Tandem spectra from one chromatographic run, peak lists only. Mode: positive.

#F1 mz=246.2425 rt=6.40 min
**STRONG (50-100%)** 246.2386
**MEDIUM (10-50%)** 210.9186 / 228.2360
**WEAK (0-10%)** 123.0920 / 211.1643 / 215.0549 / 217.0473

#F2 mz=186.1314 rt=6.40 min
**STRONG (50-100%)** 163.1160 / 186.1337
**MEDIUM (10-50%)** 164.1202 / 181.1268
**WEAK (0-10%)** 75.0272 / 79.0176 / 89.0437 / 93.0352 / 107.0530 / 120.0001 / 121.0671 / 127.0551 / 127.0967 / 128.0926 / 145.1083 / 163.9805 / 181.9590 / 182.1319

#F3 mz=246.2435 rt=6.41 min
**STRONG (50-100%)** 246.2450
**MEDIUM (10-50%)** 102.0865 / 103.0496 / 124.0851 / 228.2370
**WEAK (0-10%)** 173.0065 / 176.0791 / 190.1078 / 194.9422 / 211.1267 / 217.1581

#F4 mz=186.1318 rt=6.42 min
**STRONG (50-100%)** 163.1162 / 181.1217
**MEDIUM (10-50%)** 99.0542 / 103.0563 / 127.0901 / 145.1061 / 164.1135
**WEAK (0-10%)** 80.0239 / 89.0381 / 167.1140 / 182.1241

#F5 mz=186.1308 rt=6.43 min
**STRONG (50-100%)** 163.1152 / 186.1306
**MEDIUM (10-50%)** 145.1055 / 164.1183 / 181.1234
**WEAK (0-10%)** 75.0254 / 99.0605 / 101.0375 / 107.0543 / 123.9438 / 163.1527 / 165.9405 / 166.0518 / 179.9792 / 182.1353

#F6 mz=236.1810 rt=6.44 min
**STRONG (50-100%)** 86.0964 / 87.0956 / 173.1506 / 188.9571 / 194.0613

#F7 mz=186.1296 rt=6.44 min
**STRONG (50-100%)** 163.1137 / 181.1236 / 186.1290
**MEDIUM (10-50%)** 145.1036 / 164.1179 / 182.1285
**WEAK (0-10%)** 75.0249 / 95.0148 / 117.9778 / 121.0737 / 127.0919 / 163.0071 / 165.1117 / 169.2197 / 181.0953

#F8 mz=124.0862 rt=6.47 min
**STRONG (50-100%)** 124.0864
**MEDIUM (10-50%)** 124.0400
**WEAK (0-10%)** 124.1801

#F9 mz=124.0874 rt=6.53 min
**STRONG (50-100%)** 124.0872
**MEDIUM (10-50%)** 123.0921 / 124.0372

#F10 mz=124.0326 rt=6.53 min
**STRONG (50-100%)** 124.0349
**MEDIUM (10-50%)** 115.8275

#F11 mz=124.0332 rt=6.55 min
**STRONG (50-100%)** 124.0865
**MEDIUM (10-50%)** 123.0956 / 124.0371

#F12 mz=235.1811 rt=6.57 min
**STRONG (50-100%)** 235.1773
**MEDIUM (10-50%)** 86.0931
**WEAK (0-10%)** 187.1186 / 192.9492 / 194.9314 / 210.9576

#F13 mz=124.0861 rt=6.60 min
**STRONG (50-100%)** 124.0862
**WEAK (0-10%)** 107.0633

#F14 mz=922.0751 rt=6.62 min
**STRONG (50-100%)** 677.9774 / 790.0016
**MEDIUM (10-50%)** 229.9282 / 247.9310 / 250.9216 / 299.9246 / 321.9284 / 348.9783 / 433.9522 / 565.9598 / 583.9747 / 657.9663 / 770.0102 / 791.0049
**WEAK (0-10%)** 227.9315 / 245.9393 / 258.9639 / 344.9396 / 411.9510 / 431.9395 / 451.9587 / 453.9510 / 473.9516 / 523.9489 / 543.9752 / 545.9525 / 655.9780 / 678.9786

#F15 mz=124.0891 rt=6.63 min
**STRONG (50-100%)** 124.0889
**MEDIUM (10-50%)** 124.0399
**WEAK (0-10%)** 123.0745

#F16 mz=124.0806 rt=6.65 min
**STRONG (50-100%)** 124.0870
**MEDIUM (10-50%)** 124.0365
**WEAK (0-10%)** 123.0811

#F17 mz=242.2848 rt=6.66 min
**STRONG (50-100%)** 242.2854
**MEDIUM (10-50%)** 125.0815

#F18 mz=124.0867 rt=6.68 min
**STRONG (50-100%)** 124.0882
**WEAK (0-10%)** 108.9785

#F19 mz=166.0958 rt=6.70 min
**STRONG (50-100%)** 166.0959
**MEDIUM (10-50%)** 126.0779
**WEAK (0-10%)** 124.0790

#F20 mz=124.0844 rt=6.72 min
**STRONG (50-100%)** 124.0875
**MEDIUM (10-50%)** 124.0369
**WEAK (0-10%)** 123.0635 / 123.0891

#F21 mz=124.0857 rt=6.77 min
**STRONG (50-100%)** 124.0871
**MEDIUM (10-50%)** 123.0892 / 124.0354

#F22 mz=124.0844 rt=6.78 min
**STRONG (50-100%)** 124.0877
**MEDIUM (10-50%)** 124.0363
**WEAK (0-10%)** 123.0896 / 123.9186

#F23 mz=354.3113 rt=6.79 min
**STRONG (50-100%)** 331.3026
**MEDIUM (10-50%)** 163.1079 / 197.2223 / 205.0954 / 209.2307 / 211.0375 / 211.1005 / 221.1144 / 249.2552 / 278.2889 / 313.2893 / 326.0861 / 332.3010 / 335.2324 / 349.3082
**WEAK (0-10%)** 179.1078 / 299.2531 / 333.2895 / 350.3188

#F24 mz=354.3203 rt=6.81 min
**STRONG (50-100%)** 331.3020 / 354.3153
**MEDIUM (10-50%)** 86.0469 / 95.0117 / 118.0750 / 127.0958 / 131.0892 / 181.1920 / 185.1099 / 220.8744 / 235.1267 / 296.1499 / 313.2947
**WEAK (0-10%)** 203.1409 / 211.0432 / 290.1048 / 306.2531 / 314.2912 / 315.1833 / 333.3094 / 349.1908

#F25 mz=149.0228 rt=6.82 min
**STRONG (50-100%)** 149.0222
**MEDIUM (10-50%)** 107.0588

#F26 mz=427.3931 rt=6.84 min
**STRONG (50-100%)** 324.3275
**MEDIUM (10-50%)** 325.3290 / 427.3872
**WEAK (0-10%)** 103.0471 / 153.1675 / 167.0529 / 177.1073 / 210.0781 / 311.3020 / 315.2407 / 326.3350 / 407.3430 / 425.2835 / 425.3635

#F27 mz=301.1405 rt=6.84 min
**STRONG (50-100%)** 301.1375
**MEDIUM (10-50%)** 110.1045
**WEAK (0-10%)** 99.0772 / 211.1363 / 257.0774 / 266.1775 / 283.2276

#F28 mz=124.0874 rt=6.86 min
**STRONG (50-100%)** 124.0871
**WEAK (0-10%)** 108.9563 / 115.9631

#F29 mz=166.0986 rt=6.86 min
**STRONG (50-100%)** 166.0966
**WEAK (0-10%)** 83.0593 / 105.0694 / 108.0423 / 125.0576

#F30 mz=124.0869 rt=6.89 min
**STRONG (50-100%)** 124.0869
**MEDIUM (10-50%)** 123.0934 / 124.0354
**WEAK (0-10%)** 123.0763 / 124.0591

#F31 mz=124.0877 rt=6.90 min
**STRONG (50-100%)** 124.0872
**WEAK (0-10%)** 122.9600 / 123.0893 / 124.0394

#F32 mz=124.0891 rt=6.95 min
**STRONG (50-100%)** 124.0868
**MEDIUM (10-50%)** 124.0345
**WEAK (0-10%)** 123.0726 / 123.0908

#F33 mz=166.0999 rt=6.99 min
**STRONG (50-100%)** 166.0973
**MEDIUM (10-50%)** 124.0846
**WEAK (0-10%)** 109.1010 / 125.0692 / 125.0889 / 148.0875

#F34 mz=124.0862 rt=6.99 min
**STRONG (50-100%)** 124.0866
**WEAK (0-10%)** 107.0601

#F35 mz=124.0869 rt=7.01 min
**STRONG (50-100%)** 124.0868
**WEAK (0-10%)** 109.0611

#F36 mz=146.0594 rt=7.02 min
**STRONG (50-100%)** 104.0460
**MEDIUM (10-50%)** 101.0814 / 103.0503 / 121.9678 / 132.9630
**WEAK (0-10%)** 123.9673

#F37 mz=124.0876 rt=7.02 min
**STRONG (50-100%)** 124.0862
**MEDIUM (10-50%)** 124.0389
**WEAK (0-10%)** 123.0921 / 123.8826

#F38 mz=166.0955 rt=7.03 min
**STRONG (50-100%)** 166.0979
**MEDIUM (10-50%)** 111.0596 / 124.0850

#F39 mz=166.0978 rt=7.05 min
**STRONG (50-100%)** 166.0989
**MEDIUM (10-50%)** 124.0850
**WEAK (0-10%)** 125.0929 / 149.0468

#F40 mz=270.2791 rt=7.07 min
**STRONG (50-100%)** 270.2791
**MEDIUM (10-50%)** 123.0489 / 148.0151 / 186.1024 / 189.0603 / 195.0158 / 229.2054 / 254.0974
**WEAK (0-10%)** 210.0417 / 227.1671 / 229.1384

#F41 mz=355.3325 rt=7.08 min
**STRONG (50-100%)** 331.3060
**MEDIUM (10-50%)** 85.0478 / 95.0178 / 95.0875 / 99.0569 / 112.0717 / 113.0765 / 127.0939 / 152.0055 / 153.0953 / 191.0024 / 201.1647 / 251.1249 / 254.1149 / 295.2864 / 313.2986 / 332.3067 / 333.3032 / 341.0947 / 349.2960 / 355.3303
**WEAK (0-10%)** 313.9602 / 314.2883 / 332.2666 / 333.4068 / 353.2604 / 353.7556

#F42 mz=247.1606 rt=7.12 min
**STRONG (50-100%)** 124.0851
**MEDIUM (10-50%)** 125.0831 / 200.1363 / 206.1460
**WEAK (0-10%)** 104.0452 / 206.1218

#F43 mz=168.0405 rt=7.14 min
**STRONG (50-100%)** 168.0376
**MEDIUM (10-50%)** 124.0915 / 125.0894 / 141.0611 / 151.0125 / 152.0071

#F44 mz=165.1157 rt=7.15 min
**STRONG (50-100%)** 124.0860 / 165.1130
**WEAK (0-10%)** 120.0819

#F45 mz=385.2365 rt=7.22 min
**STRONG (50-100%)** 385.2339
**MEDIUM (10-50%)** 105.0057 / 151.1139 / 195.0987 / 221.0928 / 221.1554 / 242.2893 / 251.0066 / 263.1457 / 311.1009 / 368.3262 / 383.3106
**WEAK (0-10%)** 255.1224 / 282.3167 / 287.1208 / 349.0611

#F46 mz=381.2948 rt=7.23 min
**STRONG (50-100%)** 381.2958
**MEDIUM (10-50%)** 115.0723 / 189.1615 / 295.1117 / 359.3199
**WEAK (0-10%)** 113.1309 / 275.0955 / 286.0844 / 319.2013 / 345.2394 / 364.2752 / 379.2063

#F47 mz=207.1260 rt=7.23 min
**STRONG (50-100%)** 165.1122
**MEDIUM (10-50%)** 124.0845 / 148.0819 / 165.0753 / 166.0953 / 190.1061 / 191.0756

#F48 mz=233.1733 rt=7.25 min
**STRONG (50-100%)** 87.9789 / 190.0531 / 215.0356
**MEDIUM (10-50%)** 189.0270 / 190.9056 / 193.1143

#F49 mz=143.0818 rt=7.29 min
**STRONG (50-100%)** 101.0689 / 143.0816
**MEDIUM (10-50%)** 85.0373 / 121.9624 / 133.9777

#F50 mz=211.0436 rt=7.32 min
**STRONG (50-100%)** 168.0770
**MEDIUM (10-50%)** 136.1187 / 151.0114 / 152.0134 / 194.0122 / 211.0473
**WEAK (0-10%)** 169.0771

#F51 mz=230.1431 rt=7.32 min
**STRONG (50-100%)** 148.0900 / 171.0684 / 176.1511 / 213.1187 / 214.1098
**MEDIUM (10-50%)** 187.0630

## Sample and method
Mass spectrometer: maXis
Run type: blank
Study: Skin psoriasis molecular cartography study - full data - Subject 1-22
